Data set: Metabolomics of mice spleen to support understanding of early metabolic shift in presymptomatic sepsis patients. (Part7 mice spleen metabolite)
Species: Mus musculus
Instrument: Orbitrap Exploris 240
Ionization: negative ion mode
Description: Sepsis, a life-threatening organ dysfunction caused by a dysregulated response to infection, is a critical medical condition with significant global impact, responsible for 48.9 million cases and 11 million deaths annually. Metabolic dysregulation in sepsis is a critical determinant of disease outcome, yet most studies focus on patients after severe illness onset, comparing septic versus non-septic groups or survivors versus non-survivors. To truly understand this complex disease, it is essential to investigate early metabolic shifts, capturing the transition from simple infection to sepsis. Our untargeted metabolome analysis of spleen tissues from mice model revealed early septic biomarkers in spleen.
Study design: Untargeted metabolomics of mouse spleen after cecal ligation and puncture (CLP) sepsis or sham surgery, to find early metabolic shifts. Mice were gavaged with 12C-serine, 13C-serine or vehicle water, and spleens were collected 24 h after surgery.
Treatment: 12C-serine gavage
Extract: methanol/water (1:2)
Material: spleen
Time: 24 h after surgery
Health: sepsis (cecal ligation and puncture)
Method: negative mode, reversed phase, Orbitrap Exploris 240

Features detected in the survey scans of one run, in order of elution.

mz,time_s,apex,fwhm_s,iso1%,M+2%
315.204,296,3.0e5,3,15,-
358.047,296,2.1e5,3,-,-
351.932,296,1.8e5,3,-,-
348.018,296,1.8e5,3,21,-
568.140,296,1.5e5,3,-,-
800.441,296,1.5e5,3,105,-
363.958,296,1.3e5,3,-,-
353.929,296,1.2e5,3,-,-
359.054,296,1.2e5,3,-,-
290.063,296,1.1e5,3,-,-
383.995,296,8.3e4,3,-,-
466.279,296,4.4e5,3,24,-
273.073,296,3.2e5,3,-,-
815.428,296,1.8e5,3,74,-
487.234,296,1.1e5,3,55,-
301.152,296,6.3e4,3,-,-
643.318,297,4.9e5,3,35,-
396.026,297,4.6e5,3,18,-
694.315,297,4.5e5,3,30,-
357.251,297,3.3e5,3,17,-
385.998,297,3.2e5,2,-,-
518.249,297,3.1e5,3,-,-
516.268,297,1.8e5,3,27,-
375.969,297,1.7e5,3,-,-
409.257,297,1.4e5,3,-,-
455.263,297,1.2e5,3,-,-
359.157,297,1.1e5,3,-,-
445.234,297,1.1e5,3,-,-
351.028,297,9.3e4,3,-,-
387.994,297,8.6e4,3,-,-
472.253,297,7.1e4,3,-,-
68.478,297,5.7e4,3,-,-
136.910,298,2.3e5,25,-,-
336.859,298,2.2e5,26,-,-
420.226,298,1.6e5,3,-,-
177.957,298,1.2e5,25,-,-
256.955,298,1.2e5,44,-,-
138.907,298,8.4e4,25,-,-
258.916,298,5.5e4,21,-,-
695.422,298,3.1e5,3,79,-
257.914,298,8.6e4,22,-,-
358.173,298,6.5e4,3,-,-
723.932,299,2.4e5,3,71,-
718.424,299,1.5e5,3,82,-
766.386,299,8.2e4,3,47,-
366.215,299,7.9e4,3,-,-
746.935,299,6.9e4,3,-,-
382.011,300,4.8e5,3,11,-
258.146,300,3.2e5,3,-,-
371.982,300,2.6e5,3,-,-
326.984,300,2.5e5,3,-,-
337.012,300,2.4e5,3,-,-
439.220,300,2.1e5,2,-,-
361.953,300,2.0e5,3,-,-
351.081,300,1.6e5,2,-,-
251.053,300,1.4e5,3,-,-
363.949,300,1.2e5,3,-,-
415.231,300,7.9e4,3,-,-
373.979,300,7.4e4,3,-,-
482.944,300,7.2e4,2,-,-
353.057,300,7.1e4,3,-,-
383.114,300,6.5e4,2,-,-
509.199,300,6.0e4,3,-,-
372.139,300,6.0e4,3,-,-
289.104,300,3.9e5,3,-,-
325.989,300,3.1e5,4,-,-
334.081,300,2.9e5,2,-,-
502.174,300,2.6e5,3,-,-
327.986,300,2.2e5,3,-,-
338.015,300,2.1e5,3,-,-
528.109,300,2.0e5,3,-,-
300.041,300,1.7e5,3,-,-
409.988,300,1.4e5,3,-,-
434.085,300,1.4e5,3,-,-
291.021,300,1.3e5,3,-,-
374.011,300,1.3e5,3,-,-
326.997,300,1.3e5,3,-,-
524.285,300,1.2e5,3,-,-
301.050,300,1.2e5,3,-,-
494.141,300,1.1e5,3,-,-
317.094,300,1.0e5,3,-,-
431.182,300,9.9e4,3,-,-
290.013,300,8.5e4,3,-,-
342.052,300,7.5e4,3,-,-
328.994,300,7.0e4,3,-,-
458.201,300,5.5e4,3,-,-
293.018,300,5.4e4,3,-,-
244.130,301,3.2e5,3,-,-
280.107,301,1.9e5,3,-,-
386.113,301,1.2e5,3,-,-
419.009,301,1.1e5,3,-,-
288.157,301,9.1e4,5,-,-
375.102,301,7.1e4,3,-,-
344.051,301,6.7e4,3,-,-
400.181,301,6.5e4,3,-,-
354.176,301,6.1e4,3,-,-
408.981,301,5.5e4,2,-,-
245.097,302,1.3e5,3,-,-
338.184,302,6.2e4,3,-,-
385.257,302,2.1e5,3,-,-
